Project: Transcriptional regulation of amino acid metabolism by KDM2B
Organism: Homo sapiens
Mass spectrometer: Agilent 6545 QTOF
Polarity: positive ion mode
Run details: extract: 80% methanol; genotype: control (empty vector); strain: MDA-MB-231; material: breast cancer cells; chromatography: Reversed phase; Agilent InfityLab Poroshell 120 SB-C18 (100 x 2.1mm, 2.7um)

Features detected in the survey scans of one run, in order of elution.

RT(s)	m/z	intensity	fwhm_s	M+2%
529	536.804	2.7e5	4	-
529	659.655	1.8e5	4	-
530	160.042	6.2e5	3	-
530	335.105	6.1e5	5	-
530	380.163	5.4e5	4	-
530	346.222	2.1e5	6	-
531	130.987	1.8e5	323	-
531	272.130	1.8e5	3	-
531	460.120	1.8e5	4	-
532	418.242	1.6e5	21	-
533	390.211	2.2e5	21	-
533	97.065	2.6e5	241	-
533	676.365	1.5e5	4	-
534	272.033	2.8e5	4	-
534	240.007	2.3e5	5	-
535	284.665	7.0e5	4	-
535	583.557	3.6e5	4	-
535	583.306	3.2e5	5	-
535	777.409	2.7e5	3	-
536	366.201	5.2e5	4	-
536	587.558	1.5e5	3	-
536	167.106	2.5e5	19	-
536	316.175	1.6e5	8	-
537	288.195	2.5e5	52	-
537	330.190	2.0e5	32	-
538	697.372	1.7e5	4	-
538	258.170	5.1e5	6	-
539	303.227	3.5e5	5	-
539	166.984	2.8e5	19	-
539	830.442	2.3e5	5	-
539	145.990	1.7e5	286	-
540	182.023	4.8e5	273	-
540	547.331	2.4e5	5	-
540	259.238	1.9e5	5	-
541	644.798	2.8e5	4	-
541	634.859	2.0e5	4	-
541	238.201	1.8e5	5	-
541	664.344	1.7e5	5	-
541	107.052	5.6e5	4	-
541	376.225	4.3e5	4	-
541	364.232	3.4e5	9	-
541	336.201	3.1e5	11	-
541	641.368	2.5e5	4	-
541	290.159	2.3e5	52	-
541	274.164	2.1e5	43	-
541	481.210	2.0e5	4	-
541	629.077	1.8e5	4	-
541	799.736	1.5e5	4	-
542	294.919	3.2e5	257	-
542	121.068	2.7e5	4	-
542	628.826	2.1e5	4	-
542	774.637	2.1e5	4	-
542	641.618	2.0e5	6	-
542	774.386	1.7e5	3	-
542	641.117	1.5e5	7	-
543	838.427	5.2e5	5	-
543	838.677	4.1e5	5	-
543	241.100	2.5e5	4	-
543	838.929	2.5e5	5	-
543	838.174	2.4e5	6	-
543	474.745	8.7e5	5	-
545	334.185	4.5e5	15	-
545	362.216	3.8e5	17	-
545	114.055	2.5e5	5	-
545	89.079	2.3e5	30	-
545	369.234	1.9e5	4	-
545	996.498	1.9e5	4	-
545	996.751	1.5e5	6	-
546	204.101	3.2e5	5	-
546	466.572	4.0e5	4	-
546	699.356	3.9e5	4	-
546	352.232	3.0e5	12	-
546	333.206	1.9e5	4	-
546	324.200	1.6e5	11	-
546	162.991	1.5e5	31	-
546	94.065	1.5e5	307	-
547	291.115	6.6e5	4	-
547	166.985	2.6e5	12	-
547	536.308	1.8e5	4	-
547	572.655	1.6e5	4	-
547	575.130	1.5e5	5	-
549	714.324	2.6e5	5	-
549	257.091	2.4e5	6	-
549	722.838	2.3e5	4	-
550	276.065	1.4e6	5	-
550	189.129	1.1e6	6	-
550	107.086	8.1e5	6	-
550	245.046	7.4e5	4	-
550	233.190	7.2e5	5	-
550	277.197	6.3e5	5	-
550	261.100	4.9e5	4	-
550	229.074	3.6e5	5	-
550	94.042	2.8e5	5	-
550	810.158	2.4e5	3	-
550	188.132	2.3e5	4	-
550	292.209	1.9e5	4	-
550	692.984	1.6e5	6	-
550	247.046	1.6e5	4	-
551	278.193	1.2e6	6	-
551	190.180	1.2e6	6	-
